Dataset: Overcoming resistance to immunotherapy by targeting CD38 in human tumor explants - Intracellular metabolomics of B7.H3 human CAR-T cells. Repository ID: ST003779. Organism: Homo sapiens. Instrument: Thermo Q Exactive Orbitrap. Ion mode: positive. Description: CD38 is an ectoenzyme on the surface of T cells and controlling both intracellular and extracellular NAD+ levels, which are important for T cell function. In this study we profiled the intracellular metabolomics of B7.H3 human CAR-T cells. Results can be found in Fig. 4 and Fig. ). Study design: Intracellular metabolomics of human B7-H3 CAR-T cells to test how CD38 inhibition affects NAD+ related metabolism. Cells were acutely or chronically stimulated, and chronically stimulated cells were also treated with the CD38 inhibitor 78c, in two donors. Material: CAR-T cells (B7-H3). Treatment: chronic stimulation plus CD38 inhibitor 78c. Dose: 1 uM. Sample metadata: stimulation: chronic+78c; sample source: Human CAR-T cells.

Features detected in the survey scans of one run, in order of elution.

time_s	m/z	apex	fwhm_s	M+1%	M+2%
106	404.301	4.4e5	12	-	-
106	331.002	4.1e5	13	-	-
106	329.269	4.1e5	14	-	-
106	369.263	3.5e5	13	-	-
106	520.510	3.1e5	19	-	-
106	146.154	2.7e5	29	-	-
106	341.232	2.7e5	10	-	-
106	322.078	2.5e5	16	-	-
107	518.276	1.1e6	17	-	-
107	453.168	8.1e5	17	39	-
107	243.183	7.6e5	15	43	-
107	519.186	6.6e5	16	35	-
107	322.201	4.8e5	14	-	-
107	275.112	3.7e5	10	-	-
107	524.372	3.4e5	21	-	-
107	398.241	2.7e5	9	-	-
107	298.165	2.4e5	16	-	-
107	585.317	2.4e5	13	-	-
109	110.071	2.4e6	5	-	-
109	151.098	2.3e6	6	-	-
109	154.098	2.2e6	6	-	-
109	85.076	1.8e6	6	-	-
109	115.087	1.6e6	8	-	-
109	117.066	1.6e6	14	-	-
109	136.087	1.6e6	5	-	-
109	113.071	1.6e6	5	-	-
109	179.093	1.5e6	5	-	-
109	145.097	1.5e6	6	-	-
109	102.066	1.4e6	15	-	-
109	155.093	1.4e6	6	-	-
109	128.082	1.4e6	7	-	-
109	170.093	1.3e6	9	-	-
109	152.082	1.3e6	5	-	-
109	127.087	1.3e6	5	-	-
109	193.109	1.2e6	6	-	-
109	138.103	1.2e6	6	-	-
109	181.109	1.2e6	6	-	-
109	167.093	1.2e6	6	-	-
109	111.092	9.9e5	8	-	-
109	114.066	9.0e5	6	-	-
